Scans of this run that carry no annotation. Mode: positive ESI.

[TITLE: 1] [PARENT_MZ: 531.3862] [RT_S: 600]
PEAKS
101.951:52
117.956:52
140.029:66
161.065:70
168.958:57
175.087:53
196.855:62
325.380:55
333.882:53
336.035:52
368.898:67
387.768:60
392.437:53
418.833:61
432.961:55
447.216:64
482.251:52
531.382:999

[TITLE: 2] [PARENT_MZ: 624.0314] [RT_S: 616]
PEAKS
331.953:24
393.969:43
413.976:22
455.986:30
475.992:35
477.989:61
540.005:141
541.008:25
558.017:51
622.029:999
624.034:26

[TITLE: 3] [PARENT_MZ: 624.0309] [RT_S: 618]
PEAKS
331.955:20
351.960:23
393.970:41
413.975:25
415.971:28
455.985:37
475.992:39
477.988:57
540.005:147
541.006:21
558.017:57
622.029:999

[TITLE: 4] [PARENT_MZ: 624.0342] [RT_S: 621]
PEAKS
393.970:42
413.974:30
415.970:22
455.986:29
475.994:39
477.988:57
540.006:129
541.010:23
558.015:50
622.029:999
624.032:22

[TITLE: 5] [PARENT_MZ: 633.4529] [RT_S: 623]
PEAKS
102.068:106
144.075:98
199.078:98
252.894:86
265.135:97
316.871:173
324.905:141
352.111:100
377.835:91
406.025:109
409.078:91
483.139:89
483.497:88
519.144:86
551.297:86
586.312:104
587.030:94
633.449:999

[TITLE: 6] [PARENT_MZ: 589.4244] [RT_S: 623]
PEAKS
133.087:169
139.053:93
144.080:125
182.972:91
196.071:93
227.086:90
228.083:90
265.177:94
295.150:91
313.966:108
384.140:117
400.753:94
419.448:100
489.758:104
512.721:99
516.776:99
552.236:113
589.425:999

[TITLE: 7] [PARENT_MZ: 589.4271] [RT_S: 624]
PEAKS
124.040:67
137.065:78
149.038:74
190.117:76
210.940:80
261.882:69
282.073:69
289.841:68
303.132:71
328.035:71
369.893:70
389.479:70
400.466:69
472.905:81
482.067:73
491.248:71
516.282:68
589.425:999

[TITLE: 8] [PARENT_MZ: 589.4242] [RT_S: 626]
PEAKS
168.003:83
197.014:64
202.944:68
210.946:73
216.963:86
227.008:70
228.961:71
239.986:70
315.993:63
341.182:66
386.765:63
403.790:64
411.849:64
453.524:75
533.085:64
554.259:69
558.004:112
589.427:999

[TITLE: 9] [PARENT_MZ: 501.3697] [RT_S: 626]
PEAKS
99.987:89
131.001:99
153.999:117
189.931:98
195.993:93
222.963:99
226.029:105
235.928:122
265.836:89
313.271:99
314.760:105
318.773:89
328.122:118
368.069:140
439.975:123
440.251:91
499.269:96
501.371:999

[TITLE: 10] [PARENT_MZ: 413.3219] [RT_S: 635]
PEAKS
177.089:94
189.977:82
195.028:83
199.076:95
206.006:118
209.903:92
228.838:94
231.888:83
257.830:89
294.187:161
295.876:92
304.961:99
319.194:147
337.193:94
340.871:83
411.210:85
411.372:91
413.320:999

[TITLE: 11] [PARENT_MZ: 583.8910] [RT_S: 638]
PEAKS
102.069:122
138.980:120
154.998:124
183.079:120
194.086:143
204.028:118
210.111:141
217.103:114
238.124:114
248.969:118
268.852:133
284.848:124
407.020:122
477.207:147
508.745:120
526.671:116
558.024:259
583.890:999

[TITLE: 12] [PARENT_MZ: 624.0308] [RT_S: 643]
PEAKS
393.970:28
455.986:28
475.992:30
477.988:54
540.006:128
541.010:23
558.017:45
622.029:999
624.038:25

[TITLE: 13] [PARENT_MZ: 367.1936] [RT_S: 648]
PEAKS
73.036:116
149.031:114
152.017:275
153.027:123
169.024:123
177.031:133
185.020:152
191.042:163
192.871:120
197.057:139
209.051:118
210.053:120
231.071:188
264.067:129
274.125:140
299.188:133
318.911:118
367.190:999

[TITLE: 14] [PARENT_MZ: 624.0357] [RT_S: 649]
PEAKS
331.954:23
393.970:33
413.977:24
415.971:23
455.984:30
475.993:39
477.988:60
540.004:134
541.006:24
558.017:39
622.029:999
624.034:28

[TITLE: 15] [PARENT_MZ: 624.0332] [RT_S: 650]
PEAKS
331.951:26
393.968:28
413.977:30
415.972:29
455.987:40
475.992:34
477.988:55
540.006:129
541.007:25
558.014:44
622.028:999
624.033:31

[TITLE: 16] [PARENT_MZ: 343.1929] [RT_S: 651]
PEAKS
95.103:60
110.978:67
112.992:137
161.129:121
167.036:56
183.029:68
185.056:104
203.142:56
205.056:77
207.132:83
211.055:78
263.097:84
287.237:56
319.189:70
321.228:60
337.192:92
337.197:82
343.194:999

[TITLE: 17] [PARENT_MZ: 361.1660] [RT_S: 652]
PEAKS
131.000:315
140.984:486
152.994:408
154.964:380
163.988:361
167.003:323
170.996:311
177.016:383
179.038:458
182.999:339
184.987:363
185.011:385
194.994:317
199.006:390
211.027:464
223.025:412
319.193:999
337.202:862

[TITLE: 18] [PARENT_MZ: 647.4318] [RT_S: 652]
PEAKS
327.214:72
328.219:28
343.193:999
344.197:202
345.199:56
361.203:253
362.208:62
367.191:33
368.193:31
629.444:21

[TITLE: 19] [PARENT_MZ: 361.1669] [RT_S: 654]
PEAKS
130.997:213
140.991:251
148.993:241
150.984:206
152.995:253
154.964:234
163.987:201
167.004:273
179.038:292
181.014:232
182.996:290
184.984:200
185.010:313
186.984:240
195.005:200
225.039:206
319.191:626
337.203:999

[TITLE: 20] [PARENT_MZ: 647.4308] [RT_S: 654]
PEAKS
211.759:32
321.219:41
327.209:61
329.218:67
330.176:38
337.198:55
343.193:999
344.200:178
345.206:49
345.227:35
361.203:224
362.203:58
367.192:133
368.197:50
385.211:38
483.651:39
629.451:31
644.015:32

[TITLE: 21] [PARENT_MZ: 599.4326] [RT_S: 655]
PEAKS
163.059:60
252.799:56
304.218:76
319.014:61
319.192:987
320.195:121
321.225:136
331.219:76
337.203:999
338.207:203
339.216:108
343.184:114
355.214:99
362.206:63
430.290:61
447.299:97
505.339:62
554.010:57

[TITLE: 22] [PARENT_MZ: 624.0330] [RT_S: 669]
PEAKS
331.955:21
393.968:24
415.972:27
455.987:23
475.994:34
477.988:57
540.005:157
541.007:20
558.014:38
622.029:999
624.031:25

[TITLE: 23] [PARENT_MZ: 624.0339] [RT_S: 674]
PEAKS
331.954:22
393.971:40
415.972:20
455.988:27
475.993:33
477.988:58
540.006:129
541.008:24
558.015:47
622.029:999
624.031:30

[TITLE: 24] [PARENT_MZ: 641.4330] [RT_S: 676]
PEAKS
166.089:88
183.060:94
184.085:96
187.160:79
245.137:79
308.307:92
313.206:85
334.271:79
342.214:81
343.968:90
390.260:81
420.223:80
433.698:79
438.703:88
468.694:84
602.037:98
639.431:80
641.431:999

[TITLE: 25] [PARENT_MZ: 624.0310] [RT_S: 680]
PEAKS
331.952:23
351.957:22
393.970:50
413.977:27
415.972:23
455.988:35
475.994:40
477.989:77
540.005:164
541.006:23
558.016:63
622.029:999
624.029:29

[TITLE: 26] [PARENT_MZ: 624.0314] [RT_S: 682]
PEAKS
393.969:41
413.975:24
415.968:30
455.985:32
475.994:47
477.987:56
540.004:161
541.004:21
558.014:55
622.028:999
624.033:28

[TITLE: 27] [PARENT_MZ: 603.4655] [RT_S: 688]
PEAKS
111.120:38
115.074:31
209.759:31
319.195:37
321.209:828
322.211:171
337.199:95
339.219:999
340.222:153
340.298:33
341.212:71
341.241:44
341.301:30
357.230:172
358.233:45
358.390:30
481.246:31
499.878:34

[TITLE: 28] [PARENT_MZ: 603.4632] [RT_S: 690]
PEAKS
124.955:49
173.980:52
298.177:49
319.193:59
321.208:836
322.212:180
323.213:51
339.218:999
340.226:167
341.228:70
350.350:50
357.234:152
358.237:80
359.198:51
360.223:50
466.078:50
492.029:51
492.996:53

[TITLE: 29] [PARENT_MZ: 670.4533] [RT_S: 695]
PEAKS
182.031:139
183.063:130
280.155:157
313.148:250
328.367:141
422.057:155
429.234:135
492.378:148
517.857:137
555.543:133
622.023:999
622.450:135
623.030:263
623.192:146
623.304:141
624.027:190
667.451:148
670.457:745

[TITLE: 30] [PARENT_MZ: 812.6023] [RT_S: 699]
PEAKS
108.091:96
115.057:102
133.087:92
134.097:104
161.135:99
162.916:97
184.073:999
191.908:109
272.276:104
363.339:125
520.864:110
561.780:96
569.809:136
598.095:115
628.512:105
628.560:135
629.553:175
701.010:94

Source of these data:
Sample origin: Homo sapiens
MS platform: maXis
Preparation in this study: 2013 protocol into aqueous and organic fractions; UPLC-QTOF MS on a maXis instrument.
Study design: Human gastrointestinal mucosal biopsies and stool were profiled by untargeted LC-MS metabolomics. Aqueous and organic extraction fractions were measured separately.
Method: aqueous extract, maXis
Material: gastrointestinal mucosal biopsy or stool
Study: Human dataset
